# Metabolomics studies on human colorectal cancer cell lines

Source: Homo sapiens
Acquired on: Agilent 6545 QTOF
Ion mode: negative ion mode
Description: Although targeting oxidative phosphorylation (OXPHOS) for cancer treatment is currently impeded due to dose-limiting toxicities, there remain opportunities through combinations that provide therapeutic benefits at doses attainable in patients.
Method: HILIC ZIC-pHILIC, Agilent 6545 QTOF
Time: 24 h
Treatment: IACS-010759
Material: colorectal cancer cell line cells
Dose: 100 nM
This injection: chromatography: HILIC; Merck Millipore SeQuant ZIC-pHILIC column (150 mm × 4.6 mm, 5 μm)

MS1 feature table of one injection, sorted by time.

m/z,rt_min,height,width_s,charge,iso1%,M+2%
414.878,30.31,4.8e3,4,-,-,-
500.840,30.31,4.7e3,6,-,-,-
335.922,30.31,4.6e3,5,-,-,-
137.940,30.31,4.4e3,7,-,-,-
716.605,30.31,4.3e3,9,2,140,-
484.902,30.31,4.2e3,9,-,-,-
726.106,30.31,4.1e3,18,-,-,-
96.990,30.31,4.1e3,7,-,-,-
257.925,30.31,4.0e3,32,-,-,-
517.853,30.31,4.0e3,5,-,-,-
411.089,30.31,3.9e3,5,-,-,-
156.004,30.31,3.9e3,96,-,-,-
561.863,30.31,3.8e3,11,-,-,-
292.911,30.31,3.8e3,4,-,-,-
344.062,30.31,3.7e3,37,-,-,-
77.970,30.31,3.5e3,10,-,-,-
251.049,30.31,3.5e3,11,-,-,-
617.109,30.31,3.4e3,5,-,-,-
621.826,30.31,3.3e3,7,-,-,-
343.056,30.31,3.3e3,12,-,-,-
666.830,30.31,3.3e3,13,1,63,-
326.051,30.31,3.3e3,16,-,-,-
606.857,30.31,2.9e3,14,-,-,-
362.895,30.31,2.9e3,16,-,-,-
517.066,30.31,2.8e3,24,-,-,-
318.887,30.31,2.8e3,7,-,-,-
291.180,30.31,2.7e3,5,-,-,-
499.842,30.31,2.7e3,4,-,-,-
342.047,30.31,2.7e3,22,-,-,-
224.020,30.31,2.5e3,32,-,-,-
411.114,30.31,2.5e3,3,-,-,-
604.847,30.31,2.4e3,7,-,-,-
692.827,30.31,2.3e3,25,-,-,-
507.564,30.31,2.3e3,9,-,-,-
96.960,30.31,2.3e3,8,-,-,-
497.167,30.31,2.2e3,3,-,-,-
260.919,30.31,2.1e3,7,-,-,-
332.923,30.31,2.1e3,9,-,-,-
132.923,30.32,9.2e3,18,-,-,-
339.221,30.32,9.1e3,8,1,20,-
1047.906,30.32,8.4e3,18,1,22,-
95.980,30.32,8.1e3,9,-,-,-
251.030,30.32,7.8e3,11,-,-,-
128.021,30.32,7.1e3,28,-,-,-
297.173,30.32,5.9e3,11,-,-,-
172.974,30.32,5.5e3,6,-,-,-
634.076,30.32,5.5e3,104,-,-,-
380.926,30.32,5.4e3,11,-,-,-
483.882,30.32,4.9e3,15,-,-,-
379.908,30.32,4.8e3,12,-,-,-
451.078,30.32,4.7e3,98,1,36,-
416.112,30.32,4.6e3,20,-,-,-
543.849,30.32,4.5e3,10,-,-,-
835.156,30.32,4.2e3,16,1,58,-
183.012,30.32,4.1e3,9,-,-,-
513.164,30.32,4.0e3,9,-,-,-
485.159,30.32,3.9e3,7,-,-,-
648.025,30.32,3.7e3,64,1,45,-
154.962,30.32,3.6e3,7,-,-,-
853.167,30.32,3.6e3,17,1,61,-
128.035,30.32,3.4e3,46,-,-,-
99.926,30.32,3.3e3,22,-,-,-
233.039,30.32,3.2e3,15,-,-,-
329.114,30.32,3.1e3,39,-,-,-
259.921,30.32,3.1e3,51,-,-,-
544.872,30.32,3.1e3,9,-,-,-
587.855,30.32,3.0e3,24,-,-,-
78.968,30.32,3.0e3,9,-,-,-
209.009,30.32,2.7e3,3,-,-,-
355.080,30.32,2.7e3,26,-,-,-
644.989,30.32,2.6e3,7,-,-,-
335.045,30.32,2.6e3,5,-,-,-
483.908,30.32,2.5e3,4,-,-,-
516.570,30.32,2.3e3,10,-,-,-
391.116,30.32,2.2e3,11,-,-,-
472.119,30.32,2.1e3,6,-,-,-
834.167,30.32,2.1e3,8,-,-,-
210.900,30.32,2.1e3,3,-,-,-
652.086,30.33,5.4e3,105,1,53,-
617.163,30.33,3.7e3,13,-,-,-
379.931,30.33,3.4e3,26,-,-,-
599.097,30.33,3.0e3,33,2,81,-
294.134,30.33,3.0e3,68,-,-,-
376.031,30.33,2.7e3,68,-,-,-
630.014,30.33,2.4e3,9,-,-,-
445.976,30.33,2.4e3,43,-,-,-
647.821,30.33,2.4e3,12,-,-,-
255.233,30.34,1.1e4,76,-,-,-
665.833,30.34,2.8e3,14,-,-,-
135.986,30.34,2.2e3,20,-,-,-
115.934,30.35,6.2e3,16,-,-,-
1007.001,30.35,3.5e3,59,-,-,-
254.001,30.35,2.9e3,11,-,-,-
86.000,30.37,9.7e3,85,-,-,-
247.450,30.37,5.6e3,6,-,-,-
301.931,30.37,2.4e3,35,-,-,-
241.965,30.39,2.5e3,49,-,-,-
418.099,30.41,6.1e3,4,-,-,-
256.236,30.42,2.7e3,50,-,-,-
283.283,30.43,5.8e3,91,-,-,-
255.252,30.43,5.5e3,80,-,-,-
302.948,30.43,2.8e3,19,-,-,-
339.903,30.44,1.1e4,80,-,-,-
283.264,30.44,1.0e4,92,-,-,-
250.978,30.44,3.6e3,9,-,-,-
436.110,30.52,5.6e3,10,-,-,-
434.123,30.52,4.7e3,5,-,-,-
250.975,30.53,3.2e3,6,-,-,-
326.050,30.54,2.3e3,9,-,-,-
247.453,30.58,4.5e3,5,-,-,-
346.934,30.58,3.0e3,15,-,-,-
345.937,30.58,2.2e3,32,-,-,-
807.990,30.59,3.4e3,126,-,-,-
326.033,30.60,4.6e3,7,-,-,-
394.998,30.60,3.3e3,7,-,-,-
603.960,30.61,6.1e3,114,-,-,-
189.031,30.62,3.2e3,39,-,-,-
644.987,30.62,2.3e3,13,-,-,-
544.991,30.63,3.5e3,5,-,-,-
560.900,30.64,4.6e3,17,-,-,-
164.003,30.64,3.2e3,26,-,-,-
981.011,30.66,4.1e3,49,-,-,-
581.959,30.67,2.8e3,89,-,-,-
380.906,30.67,2.4e3,22,-,-,-
938.005,30.68,3.7e3,87,-,-,-
138.021,30.68,2.5e3,5,-,-,-
508.058,30.68,2.2e3,7,-,-,-
603.985,30.70,2.7e3,5,-,-,-
469.945,30.71,3.4e3,79,-,-,-
416.111,30.72,4.2e3,10,-,-,-
188.035,30.72,2.3e3,19,-,-,-
693.971,30.72,2.2e3,51,-,-,-
434.124,30.75,4.1e3,5,-,-,-
828.990,30.76,3.5e3,108,-,-,-
433.092,30.76,2.2e3,7,-,-,-
794.950,30.79,5.4e3,83,-,-,-
373.083,30.79,5.1e3,96,1,30,-
326.051,30.79,2.5e3,20,-,-,-
616.064,30.80,4.4e3,68,-,-,-
471.966,30.81,4.3e3,9,-,-,-
87.007,30.81,3.5e3,32,-,-,-
245.004,30.83,2.8e3,18,-,-,-
208.990,30.84,2.2e3,26,-,-,-
135.985,30.84,2.2e3,31,-,-,-
433.068,30.85,4.2e3,66,-,-,-
346.935,30.85,3.2e3,20,-,-,-
433.091,30.85,2.4e3,6,-,-,-
800.137,30.85,2.3e3,37,-,-,-
608.100,30.87,2.4e3,8,-,-,-
416.112,30.88,3.8e3,6,-,-,-
419.079,30.88,2.8e3,17,-,-,-
262.988,30.88,2.6e3,61,-,-,-
498.979,30.89,3.2e3,21,-,-,-
312.172,30.89,2.5e3,18,-,-,-
138.020,30.89,2.4e3,19,-,-,-
163.988,30.90,5.8e3,34,-,-,-
250.977,30.90,3.4e3,26,-,-,-
293.197,30.92,2.5e3,11,-,-,-
164.999,30.93,5.1e3,5,-,-,-
329.115,30.93,2.4e3,8,-,-,-
380.998,30.93,2.2e3,16,-,-,-
617.064,30.94,2.1e3,26,-,-,-
799.134,30.96,3.9e3,47,-,-,-
844.947,30.96,3.4e3,51,-,-,-
237.143,30.97,4.6e3,10,-,-,-
239.158,30.97,2.4e3,29,-,-,-
508.059,30.98,2.4e3,7,-,-,-
652.083,30.99,3.1e3,5,-,-,-
245.918,30.99,2.7e3,60,-,-,-
608.105,31.01,2.9e3,7,-,-,-
141.924,31.01,2.3e3,20,-,-,-
234.004,31.77,4.4e3,10,-,-,-
435.106,32.03,9.1e3,9,-,-,-
146.025,32.03,5.3e3,7,-,-,-
1169.973,32.04,5.8e3,6,-,-,-
